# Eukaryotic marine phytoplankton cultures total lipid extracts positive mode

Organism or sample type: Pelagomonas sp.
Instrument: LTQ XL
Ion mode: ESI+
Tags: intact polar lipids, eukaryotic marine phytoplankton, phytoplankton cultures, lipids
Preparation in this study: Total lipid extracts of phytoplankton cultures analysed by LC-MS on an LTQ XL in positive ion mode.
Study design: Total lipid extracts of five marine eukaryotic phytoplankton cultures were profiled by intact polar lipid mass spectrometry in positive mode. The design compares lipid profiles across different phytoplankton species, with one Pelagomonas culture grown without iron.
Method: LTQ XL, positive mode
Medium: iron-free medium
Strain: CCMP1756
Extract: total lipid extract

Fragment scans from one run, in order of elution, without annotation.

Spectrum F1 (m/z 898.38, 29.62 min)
```
- x=387.299 y=3
- x=697.515 y=100
- x=698.538 y=36
- x=699.599 y=13
```

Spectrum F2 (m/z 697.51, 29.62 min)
```
- x=195.030 y=15
- x=197.141 y=16
- x=209.038 y=15
- x=211.157 y=20
- x=225.225 y=26
- x=239.010 y=25
- x=241.163 y=16
- x=243.242 y=14
- x=293.300 y=30
- x=295.333 y=24
- x=385.404 y=93
- x=387.422 y=100
- x=388.863 y=14
- x=605.444 y=41
```

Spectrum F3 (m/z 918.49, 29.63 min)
```
- x=588.292 y=14
- x=695.550 y=7
- x=717.545 y=43
- x=718.561 y=25
- x=719.527 y=66
- x=720.531 y=29
- x=735.512 y=25
- x=736.589 y=18
- x=737.597 y=30
- x=738.626 y=13
- x=815.470 y=87
- x=816.421 y=54
- x=817.438 y=100
- x=818.470 y=41
```

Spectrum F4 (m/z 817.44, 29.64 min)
```
- x=717.492 y=4
- x=718.498 y=70
- x=719.501 y=100
- x=720.549 y=30
```

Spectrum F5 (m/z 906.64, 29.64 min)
```
- x=428.325 y=10
- x=516.297 y=16
- x=574.373 y=53
- x=575.341 y=17
- x=576.345 y=100
- x=577.454 y=29
- x=592.461 y=21
- x=593.706 y=15
- x=594.431 y=76
- x=595.472 y=20
- x=645.556 y=12
- x=697.516 y=11
- x=844.552 y=14
- x=846.602 y=18
```

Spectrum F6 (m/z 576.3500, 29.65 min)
```
- x=204.117 y=7
- x=246.223 y=12
- x=264.129 y=43
- x=282.332 y=8
- x=368.436 y=9
- x=375.320 y=10
- x=387.291 y=13
- x=396.445 y=8
- x=399.346 y=16
- x=515.536 y=25
- x=516.496 y=100
- x=517.391 y=12
- x=530.257 y=11
- x=532.484 y=17
```

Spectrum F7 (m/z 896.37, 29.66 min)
```
- x=385.354 y=4
- x=695.511 y=40
- x=696.661 y=61
- x=697.523 y=100
- x=698.613 y=9
```

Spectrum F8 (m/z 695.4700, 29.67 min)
```
- x=195.110 y=18
- x=197.137 y=19
- x=211.163 y=26
- x=213.267 y=26
- x=223.225 y=24
- x=225.207 y=20
- x=227.230 y=17
- x=235.072 y=17
- x=237.206 y=16
- x=239.233 y=21
- x=251.313 y=18
- x=265.229 y=20
- x=293.236 y=20
- x=385.358 y=100
```

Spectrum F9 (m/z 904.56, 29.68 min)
```
- x=574.330 y=100
- x=575.351 y=27
- x=576.408 y=63
- x=592.393 y=42
- x=594.382 y=62
- x=595.478 y=24
- x=603.546 y=40
- x=605.562 y=16
- x=626.621 y=28
- x=645.593 y=27
- x=697.579 y=26
- x=844.562 y=25
- x=845.726 y=17
- x=885.890 y=30
```

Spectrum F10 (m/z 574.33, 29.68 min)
```
- x=199.047 y=9
- x=203.998 y=12
- x=227.176 y=20
- x=237.077 y=16
- x=240.293 y=10
- x=246.109 y=15
- x=264.047 y=54
- x=281.159 y=14
- x=315.136 y=10
- x=385.135 y=16
- x=398.340 y=9
- x=514.475 y=100
- x=515.567 y=42
- x=557.109 y=9
```

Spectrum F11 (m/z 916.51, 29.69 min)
```
- x=487.306 y=7
- x=514.324 y=4
- x=588.406 y=18
- x=695.535 y=5
- x=717.500 y=73
- x=718.589 y=30
- x=735.561 y=36
- x=736.557 y=9
- x=815.424 y=100
- x=816.430 y=36
- x=819.592 y=3
```

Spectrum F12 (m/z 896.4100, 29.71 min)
```
- x=695.492 y=100
- x=696.540 y=59
- x=697.516 y=84
```
